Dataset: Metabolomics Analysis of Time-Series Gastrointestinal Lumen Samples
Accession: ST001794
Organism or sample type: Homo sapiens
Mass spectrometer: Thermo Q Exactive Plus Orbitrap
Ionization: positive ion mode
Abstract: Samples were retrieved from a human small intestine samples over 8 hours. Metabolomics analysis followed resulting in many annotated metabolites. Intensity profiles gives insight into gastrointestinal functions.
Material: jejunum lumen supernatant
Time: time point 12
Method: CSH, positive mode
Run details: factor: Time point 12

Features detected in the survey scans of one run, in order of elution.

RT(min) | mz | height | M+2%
0.87 | 376.3073 | 1.4e5 | -
0.88 | 416.3176 | 5.0e5 | -
0.88 | 434.3283 | 3.4e5 | -
0.88 | 180.1026 | 1.2e5 | -
0.89 | 135.1021 | 6.5e5 | -
0.89 | 180.1602 | 1.2e5 | -
0.90 | 214.0363 | 3.5e5 | -
0.90 | 298.2753 | 5.6e5 | -
0.91 | 327.0794 | 1.5e5 | -
0.91 | 372.1375 | 1.3e5 | -
0.92 | 540.3085 | 7.9e5 | -
0.92 | 135.1021 | 6.4e5 | -
0.92 | 307.2280 | 4.2e5 | -
0.92 | 492.3110 | 3.5e5 | -
0.92 | 491.2958 | 2.5e5 | -
0.92 | 129.5790 | 1.6e5 | -
0.93 | 325.2387 | 9.8e5 | -
0.93 | 214.1466 | 4.7e5 | -
0.93 | 396.3124 | 9.8e5 | -
0.93 | 187.0624 | 2.5e5 | -
0.93 | 200.1928 | 1.5e5 | -
0.93 | 415.3266 | 1.2e5 | -
0.94 | 490.2925 | 9.9e5 | -
0.94 | 216.0955 | 5.7e5 | -
0.95 | 214.0325 | 4.8e5 | -
0.95 | 214.1095 | 1.8e5 | -
0.95 | 436.3438 | 1.5e5 | -
0.95 | 196.1599 | 1.4e5 | -
0.96 | 414.3229 | 4.7e5 | -
0.96 | 334.2754 | 3.3e5 | -
0.96 | 480.3107 | 2.7e5 | -
0.96 | 214.0712 | 2.1e5 | -
0.96 | 440.3388 | 1.4e5 | -
0.97 | 219.1962 | 1.6e5 | -
0.97 | 324.2370 | 1.2e5 | -
0.98 | 506.3265 | 1.6e5 | -
0.98 | 236.2228 | 1.3e5 | -
0.99 | 420.3126 | 1.6e5 | -
1.00 | 200.2018 | 1.4e5 | -
1.01 | 142.0044 | 2.9e5 | -
